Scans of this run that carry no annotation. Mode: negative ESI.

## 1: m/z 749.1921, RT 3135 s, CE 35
205.1240:21 221.8901:22 243.9876:23 270.7888:22 271.3307:23 292.2378:24 307.7548:24 381.0585:47 389.7897:23 409.2724:37 409.2876:35 463.0771:26 526.2403:37 529.2363:29 544.2017:26 549.0370:26 582.3838:20 607.8950:26 635.4836:36 690.1444:24 690.6489:85 691.6118:21 691.9637:21 700.8254:21 712.8625:27 723.2106:34 736.3035:20 736.7010:100

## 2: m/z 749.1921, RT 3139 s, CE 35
588.1462:3 661.1776:6 662.1826:17 687.1950:4 688.1992:8 705.2045:53 706.2079:100 707.2117:6

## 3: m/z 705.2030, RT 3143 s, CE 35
190.0340:4 190.0450:4 193.8010:4 212.2379:5 221.0103:7 246.0586:5 266.1936:6 292.6877:4 315.7698:5 369.2435:4 369.2924:4 371.7662:4 371.8382:4 371.8907:3 418.4957:5 418.6946:4 502.2948:7 581.1116:4 587.0167:3 587.1396:23 650.1134:4 660.6254:4 661.1796:100 661.3141:5 662.9184:3 686.6815:7 687.1957:34 690.5392:4

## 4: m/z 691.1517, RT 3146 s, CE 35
200.1905:35 200.2099:25 200.2257:29 203.8316:27 203.8649:29 203.8945:30 203.9064:25 213.0824:30 241.1168:24 297.0166:25 297.0259:26 311.9866:40 312.0841:37 334.8479:34 409.2689:100 409.3942:37 409.4954:23 421.1385:23 421.2342:39 449.6816:24 449.8457:32 449.9809:28 450.0379:23 530.6655:28 531.2308:36 568.1450:26 581.7666:24

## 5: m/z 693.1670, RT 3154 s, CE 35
204.8906:9 250.7242:6 250.7362:7 333.9895:6 334.8644:13 339.9156:8 396.4207:7 405.2036:8 405.3033:6 409.2650:12 411.7665:6 420.3443:7 482.0309:8 482.0854:8 493.5583:10 517.3032:100 548.6939:6 548.8890:7 552.4421:8 573.0430:10 581.5183:8 593.8497:7 613.7114:7 616.0901:8 649.2493:11 649.4160:8 649.6185:9 650.2055:9

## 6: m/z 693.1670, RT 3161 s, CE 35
212.1978:5 269.2888:10 272.2121:5 300.2730:9 382.7465:5 417.8974:7 417.9398:7 434.9856:7 502.2668:13 517.3035:100 518.3074:16 526.1680:22 581.3738:5 581.6442:6 581.8166:8 600.7255:5 600.9454:8 615.7423:5 619.1899:7 649.4000:8 649.7211:8 649.9898:44 650.1405:6 660.9144:5 661.2123:23 661.4052:8 665.8729:5 665.9902:5

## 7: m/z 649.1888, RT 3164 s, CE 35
285.7607:2 298.0486:11 313.0719:100 314.1344:3 334.8447:6 355.0829:12 381.0324:5 432.1764:2 473.2756:35 517.1348:9 527.5609:2 588.1460:6 589.0054:2 589.1545:21 606.4471:4 607.1675:69 609.4661:3

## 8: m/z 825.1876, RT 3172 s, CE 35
253.8129:19 306.1857:27 340.6977:21 409.2420:47 409.3297:24 431.9535:22 434.3562:20 457.6875:23 457.9970:19 502.1411:22 502.2464:43 526.1971:76 576.2095:30 578.6586:28 580.1286:18 581.1163:21 581.5396:49 611.2850:20 611.4470:24 612.9706:25 613.8462:41 715.0757:27 729.7664:19 736.6376:100 777.3000:21 777.7966:23 789.2596:49 790.5583:24

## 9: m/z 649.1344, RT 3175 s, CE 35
198.1692:8 198.1840:10 198.2107:11 198.2433:10 312.9933:9 313.0720:85 381.0247:23 409.2523:31 413.6536:14 473.0356:8 473.2763:100 473.4708:8 505.9907:12

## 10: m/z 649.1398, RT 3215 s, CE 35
169.8024:4 224.8033:4 224.8303:8 287.7788:4 294.7015:6 313.0724:17 333.2381:7 334.3818:4 381.0570:14 394.6683:5 409.2852:15 412.3851:5 427.9046:4 427.9854:7 428.0442:5 436.3962:5 443.8959:5 473.2757:9 525.0087:6 526.1293:5 573.2302:52 574.2421:11 607.1655:8 613.6606:4 617.1406:6 617.2210:100 617.3090:4 618.2292:20

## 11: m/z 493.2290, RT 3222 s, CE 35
147.9876:13 150.8166:10 150.8257:7 172.2214:7 194.0920:7 194.1175:7 196.1852:10 196.2241:8 197.0737:10 197.1017:9 206.9176:9 212.8439:13 223.2637:9 223.2751:8 249.9822:16 321.1678:7 365.8928:8 408.4284:8 409.2719:15 441.8539:11 447.2277:16 448.2273:100 448.3082:9 480.4315:15

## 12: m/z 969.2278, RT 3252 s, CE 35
290.1293:27 290.1477:32 300.3371:26 315.7286:71 369.2124:40 393.0192:27 393.2231:35 393.2723:29 409.2785:100 409.3545:28 453.3599:29 453.4438:25 453.5115:49 474.2075:28 541.4950:31 552.5751:42 581.0124:27 581.1044:33 581.2023:43 581.6996:39 622.0562:28 941.1923:30

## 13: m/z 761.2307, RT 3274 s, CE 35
269.0455:7 587.1409:100 588.1460:3 605.1517:57 606.1579:2

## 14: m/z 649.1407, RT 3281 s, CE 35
208.8337:18 216.0387:21 238.9739:29 267.2805:19 313.0727:38 313.1167:15 319.1148:14 319.2756:22 332.7836:21 334.8612:24 356.1785:17 356.1930:14 424.4808:19 424.6701:16 502.2932:39 507.6555:19 508.0576:16 552.2784:14 552.4524:15 581.7567:14 605.1552:100 631.1723:34

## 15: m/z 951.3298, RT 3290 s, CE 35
279.1386:17 337.2164:15 337.2597:19 381.0493:60 409.1210:19 409.1614:18 409.2716:26 409.3019:19 433.1670:100 467.3144:21 480.2073:23 510.8658:18 539.3557:18 539.5361:17 539.5977:19 539.7307:22 690.4760:19 734.0986:21 736.6890:73 766.4805:22 850.0316:49 920.8582:44 929.9504:19 930.2055:17 930.7075:19 930.9361:27

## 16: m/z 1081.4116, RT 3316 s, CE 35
379.7660:33 381.0681:92 445.8982:36 454.0398:30 502.3138:70 581.4335:26 647.7124:30 736.7198:100 1015.5396:41 1032.6584:36 1032.8605:37 1042.2905:37

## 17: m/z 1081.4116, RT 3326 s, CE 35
299.2472:37 399.4509:17 409.2915:47 439.9690:32 480.1555:18 481.3901:20 502.2929:40 559.4036:19 609.2971:16 609.7426:32 613.6431:17 706.2506:19 736.7082:100 768.1085:19 768.1857:16 768.9395:36 827.8907:21 849.7183:17 1037.4188:55

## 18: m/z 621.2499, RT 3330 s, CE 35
178.1685:2 292.0315:2 315.7286:5 328.6822:2 372.4007:2 399.0939:5 409.2400:3 409.2751:4 434.1426:2 443.3752:2 550.6039:3 559.2504:6 561.2321:7 577.2628:7 581.2629:2 602.2441:7 603.2410:100 617.8401:2

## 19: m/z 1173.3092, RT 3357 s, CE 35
315.7343:47 334.8711:53 349.6790:19 349.7068:21 363.7619:19 363.8690:22 423.2098:20 458.0243:23 480.2448:22 491.5322:20 521.9492:22 522.4414:34 552.4789:30 582.2839:20 649.9225:33 670.7039:36 714.7637:22 714.8730:23 733.7858:23 734.0492:23 734.2012:26 736.2791:20 736.6909:100 789.3212:75 826.9163:26 897.7612:31 925.2264:32 1044.7697:21

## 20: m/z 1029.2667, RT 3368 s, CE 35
301.1464:21 301.2184:27 334.8659:40 418.0350:24 550.7297:23 636.4085:21 636.6074:23 637.1189:24 649.4570:28 690.6459:100 849.8140:27 850.0248:86

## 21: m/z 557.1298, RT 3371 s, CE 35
150.1521:13 163.8576:13 207.2058:11 216.9496:11 216.9782:15 284.1482:15 388.0993:10 388.3274:11 413.9736:11 416.0918:11 426.1389:12 502.2852:31 515.1552:100 515.2079:11 548.5386:14 552.3404:16 552.7328:19

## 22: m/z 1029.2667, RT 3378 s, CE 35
315.7335:14 394.6626:15 397.8215:9 402.0178:14 409.2798:21 502.2944:19 513.9291:15 519.1986:9 519.2668:7 519.4861:8 552.3535:10 629.8798:8 649.8455:10 662.4504:9 690.6548:36 690.8425:7 736.6957:27 789.2981:24 850.0367:21 920.8774:17 921.7170:9 953.2646:10 983.2451:8 984.5941:7 984.8652:8 985.2761:100 986.2825:100 1004.6106:26

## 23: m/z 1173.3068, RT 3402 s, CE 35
386.9475:18 387.0341:21 394.6711:35 434.7055:20 434.9686:25 468.9650:28 469.1142:25 480.4669:49 525.8098:21 526.0948:26 526.1995:100 546.3318:24 579.9213:36 580.4703:23 581.7609:25 613.8883:47 650.0537:22 670.6851:29 736.6841:94 789.3012:49 789.6970:19 790.2690:19 975.6330:28 1164.6072:20 1165.4058:19 1167.2355:31

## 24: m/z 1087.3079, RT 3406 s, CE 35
393.2931:30 478.2500:47 480.7324:25 497.9393:29 497.9963:31 498.1601:26 498.2118:45 581.7026:25 649.8784:28 680.6853:29 736.7123:100 742.0303:45 743.9258:26 801.8323:32 802.3267:31 836.8092:25 837.5633:28 837.7288:28 850.0502:93 1004.6098:55 1074.4460:35 1074.7236:59

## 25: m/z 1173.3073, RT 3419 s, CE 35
334.8727:56 347.7152:24 390.2416:25 409.2879:63 479.1302:19 479.3085:18 496.1070:15 496.3884:18 496.4365:21 519.8052:27 519.9338:17 622.2451:17 649.9356:17 690.6671:100 690.9056:17 719.6759:16 719.9408:17 733.4081:38 736.7080:71 801.9905:18 959.9352:21 960.7438:20 1093.4045:39 1105.0610:89 1132.7820:20 1136.1630:17 1136.4417:18 1137.5160:19

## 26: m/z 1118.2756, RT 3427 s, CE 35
300.9675:33 372.3255:31 402.2500:41 441.9980:28 442.0949:31 442.1325:26 473.1347:28 478.2937:36 497.3297:36 497.3443:37 502.4325:30 526.1985:68 580.9742:29 581.3062:30 654.7540:26 735.0098:49 736.6923:100 824.5641:26 824.7905:47 825.1567:32 830.3478:34 830.5474:40 1008.3354:33 1042.7473:29 1043.5469:31 1069.3657:36 1070.0537:26

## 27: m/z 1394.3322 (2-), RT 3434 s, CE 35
409.2790:55 480.4966:25 552.5258:80 581.7056:19 602.9532:21 637.6779:27 664.9465:23 686.2668:24 689.7216:24 689.8544:29 690.6483:76 788.6252:23 789.3249:72 789.7921:21 798.1274:20 883.9662:28 894.2027:21 894.8049:26 1177.5264:20 1379.8047:25 1381.2927:94 1455.2798:26 1456.2294:22 1526.3158:23 1792.3610:23 1795.7310:29 1841.6858:100 1987.8688:54

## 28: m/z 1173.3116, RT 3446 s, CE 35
437.1300:26 442.0608:34 495.3848:23 495.4819:22 502.1561:24 502.2911:34 502.4052:18 513.8855:21 525.8784:18 617.6000:26 617.8762:24 649.6222:21 650.0916:25 689.6900:23 690.4741:19 690.6465:100 690.7474:26 736.7006:56 757.1358:19 789.3085:32 897.9437:22 960.5325:26 1003.9698:21 1004.2208:21 1004.4220:22 1004.5513:21 1005.1530:18 1055.2988:20

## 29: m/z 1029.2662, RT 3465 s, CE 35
302.1165:6 341.1108:8 341.2842:6 356.3684:5 404.4037:6 412.7039:8 419.1779:6 471.9188:6 482.4362:5 482.5645:6 482.6856:8 526.1429:6 581.5009:11 613.8900:11 677.1107:6 789.3118:12 985.2784:100

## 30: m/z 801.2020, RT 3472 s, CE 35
285.0404:3 665.1533:11 771.1953:24 783.1946:100

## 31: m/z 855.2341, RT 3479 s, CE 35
241.2608:8 241.3026:7 277.1393:7 333.2119:10 372.7914:8 409.2002:7 409.2863:10 456.5164:9 481.2230:9 552.5220:20 581.2899:10 593.0610:7 620.3665:9 620.6754:8 636.2080:9 636.3975:10 736.6902:28 804.9691:10 805.1079:13 807.5872:13 811.2485:100 824.5592:8 824.8588:8 849.7101:8 850.0225:31

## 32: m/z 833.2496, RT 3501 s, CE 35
225.8242:14 239.7946:14 245.2897:13 261.3166:14 276.1428:14 375.6564:18 428.1642:16 454.7885:17 480.4312:36 502.2977:27 525.9667:14 526.2314:48 552.4216:13 552.5172:38 596.9051:15 613.5704:16 614.0509:17 666.8890:17 690.6048:15 736.2686:13 736.6896:53 761.0410:15 762.0425:19 801.9611:13 802.2096:100 803.2064:37 814.2106:92 815.2085:50

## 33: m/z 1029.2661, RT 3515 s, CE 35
333.7334:9 333.7839:12 333.8502:10 352.0115:8 352.1290:8 360.9342:9 360.9745:9 441.8530:10 445.5203:10 459.7817:10 581.7707:8 635.3746:8 635.6620:10 737.4626:8 789.3193:12 824.5012:9 916.7021:11 917.4011:12 917.6325:8 984.9766:11 985.2779:100 985.9198:15

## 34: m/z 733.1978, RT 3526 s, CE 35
203.0943:30 230.7673:34 232.0174:37 239.2609:30 255.2418:37 262.0214:35 272.9386:30 272.9591:34 276.2711:57 278.6959:30 290.8593:32 296.1682:31 315.7394:35 321.3338:31 323.0015:31 352.1345:46 352.1825:35 353.3454:30 381.0654:100 425.0369:37 473.4383:44 497.5025:36 570.9537:33 585.0007:34 633.3968:36 666.8399:37 709.4574:31 725.5070:38

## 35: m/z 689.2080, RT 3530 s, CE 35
269.0457:2 587.1416:100 588.1452:17 605.1526:8

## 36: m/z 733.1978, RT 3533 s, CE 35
208.0397:9 217.1977:9 224.9429:8 238.7756:13 269.7929:12 278.1689:10 285.7966:8 300.9485:9 334.8620:18 337.2605:8 368.9807:8 381.0549:11 387.8719:8 388.0010:8 399.6890:9 409.2197:10 410.9876:9 436.0119:12 459.3447:9 469.4940:15 545.5630:10 548.3763:10 577.3533:10 649.6976:11 688.7355:8 689.2112:100 689.5396:10 720.3517:10

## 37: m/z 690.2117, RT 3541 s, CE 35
587.1414:100 588.1448:12 605.1522:10

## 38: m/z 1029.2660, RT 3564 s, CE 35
296.7709:4 344.4235:7 379.9777:4 409.0540:4 409.1596:4 409.7615:4 419.1631:6 475.0425:7 502.3127:10 508.0041:5 533.4153:7 533.5571:6 552.2579:5 552.3390:5 581.2673:7 591.5939:5 591.8032:4 613.9094:9 649.9456:4 681.4366:4 862.3433:5 889.5120:6 890.0590:5 981.0497:4 982.7719:4 984.7361:4 985.0436:4 985.2784:100

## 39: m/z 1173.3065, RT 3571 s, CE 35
334.8653:8 341.1356:5 370.7545:4 370.7686:4 370.9504:3 381.0557:11 394.3143:3 424.6956:3 502.3093:8 525.9735:3 581.9129:3 584.9368:5 585.1058:5 586.5243:3 614.0101:4 724.1857:4 724.3381:4 736.6958:17 789.3232:10 905.8589:4 906.3652:3 961.8093:4 1004.5958:9 1113.1112:4 1123.4965:4 1125.6635:3 1128.7734:4 1129.3237:100

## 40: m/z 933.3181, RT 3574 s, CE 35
274.0233:7 274.0404:6 274.0572:10 299.9759:6 344.3562:8 376.0408:7 376.0755:6 376.1209:6 393.2393:7 393.3478:8 409.1674:5 409.2469:6 460.4568:10 495.2178:9 581.5400:6 613.6158:5 614.0315:5 716.9922:15 736.7123:29 737.0228:7 757.2742:100 757.4182:6 757.9777:8 799.2080:65 837.9863:5 838.2632:6

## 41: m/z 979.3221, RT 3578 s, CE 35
261.0878:17 305.9470:20 323.3923:17 334.8714:41 357.0702:19 357.2452:21 381.0559:58 384.8258:22 480.4116:26 552.4670:21 715.5724:26 736.7091:100 920.2004:21 920.8440:32 921.5622:34 948.8188:39

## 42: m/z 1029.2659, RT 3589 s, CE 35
985.2787:29 986.2834:100

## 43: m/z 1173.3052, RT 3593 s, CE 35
358.3184:5 397.9142:3 397.9517:2 398.0804:2 409.2616:2 434.8076:2 434.8546:3 455.0104:3 480.3661:3 552.5428:6 581.3399:2 581.4630:3 581.7526:2 613.6136:3 656.0311:2 660.2172:2 736.7307:8 1117.8260:3 1123.4778:2 1124.2974:3 1124.5647:2 1125.9453:4 1129.3240:100 1130.3264:55 1155.8857:3

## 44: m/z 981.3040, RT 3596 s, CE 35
276.2726:28 276.3087:43 326.3715:25 409.1656:24 422.7132:22 422.7927:32 426.9473:25 427.1154:21 460.4341:51 503.5431:38 530.0811:23 552.5183:77 552.5726:28 581.4302:31 650.9567:26 690.6356:30 736.6866:100 775.2280:35 781.5411:29

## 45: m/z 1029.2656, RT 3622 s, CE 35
400.7053:6 480.3189:7 487.9082:7 526.0731:10 529.3504:11 533.7175:7 552.5284:40 570.7997:8 570.9853:8 575.3553:9 581.5069:8 610.1049:8 613.5366:11 613.7249:7 614.0053:8 629.6191:7 629.9213:9 649.9006:7 690.3461:7 957.6675:8 958.5162:7 958.7993:7 985.2787:100

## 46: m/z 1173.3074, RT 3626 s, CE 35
382.2570:18 393.0940:19 393.2691:18 393.3194:35 409.2778:22 435.1687:39 489.8934:24 502.3123:57 507.0234:19 507.0720:22 523.8582:25 552.5392:100 581.4324:27 581.7827:18 643.1216:21 649.4408:23 729.3268:44 735.4764:19 736.3002:18 736.7065:76 759.2998:22 775.0992:22 775.4394:29 775.6292:29 775.9446:24 817.6559:24 925.3850:25 953.2866:27

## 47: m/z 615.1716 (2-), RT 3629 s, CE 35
176.7482:4 325.0927:9 349.0941:5 356.4662:8 394.6638:6 425.0154:5 425.1466:19 427.1404:43 451.1255:13 469.1313:67 469.1702:11 469.3279:4 471.1302:100 492.1824:18 509.1815:11 513.0220:4 513.1395:26 542.1506:5 553.1785:9 571.2424:7 584.1788:5 690.2327:4 717.2161:8 761.2106:17 789.3177:7 982.0939:4 1004.5649:6 1227.7784:8

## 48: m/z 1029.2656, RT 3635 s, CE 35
297.0901:4 297.1898:3 297.2425:4 334.8645:9 381.0488:9 383.4005:4 407.7880:3 422.1352:3 422.1838:3 455.1026:3 493.3291:3 493.4167:4 552.5159:15 562.9349:4 598.9529:3 599.1417:4 599.1793:3 613.7428:4 615.7830:4 639.9330:4 688.5594:3 688.8589:3 848.8145:3 849.1084:3 930.4208:4 986.2999:5 986.5581:4 987.2872:100

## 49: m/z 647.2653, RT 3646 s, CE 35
168.8746:4 168.9059:3 175.0168:3 175.0290:4 178.8125:4 209.7825:3 232.1709:4 265.1935:3 287.1567:3 381.0637:6 381.2655:3 394.3390:6 441.1749:3 496.5683:3 496.7388:3 523.0537:3 523.2011:11 552.3657:2 552.4243:3 552.4995:4 552.5438:5 571.2496:19 572.2570:20 581.6271:9 614.6700:3 615.2421:95 615.4130:3 616.2437:100

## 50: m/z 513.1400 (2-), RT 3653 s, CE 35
163.0402:13 187.0397:4 189.2060:3 211.0765:8 251.8843:2 259.0103:3 291.0662:28 321.4844:3 325.0916:9 345.4278:2 349.0929:100 367.1037:61 367.5079:3 429.2091:2 438.2342:2 460.4466:3 469.1506:12 480.4269:2 509.5815:3 510.0558:2 549.3076:3 552.5336:6 633.9351:2 711.6891:2 746.3890:3 771.2178:7 881.2557:9 908.1439:3

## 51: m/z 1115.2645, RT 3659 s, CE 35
302.7884:38 367.3232:25 367.3500:24 377.7120:22 377.8820:23 381.0388:59 518.0728:23 518.1350:24 518.3337:27 524.3629:23 524.4000:34 552.4996:66 598.1508:28 620.1291:26 620.2307:28 651.7202:26 666.9355:35 667.1292:25 736.5540:29 736.6765:89 748.7369:29 749.0063:28 789.2766:100 804.8445:28 1027.2916:95 1079.8213:23 1081.4371:23 1081.6808:25

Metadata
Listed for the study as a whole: Petroselinum crispum, blank sample
MS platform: LTQ-FT (Thermo Fisher Scientific)
Sample: tissue: shoot; treatment: greenhouse grown, 15N labeled; cultivar: Paramount; organism: Petroselinum crispum
Data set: LC-MS analysis of parsley
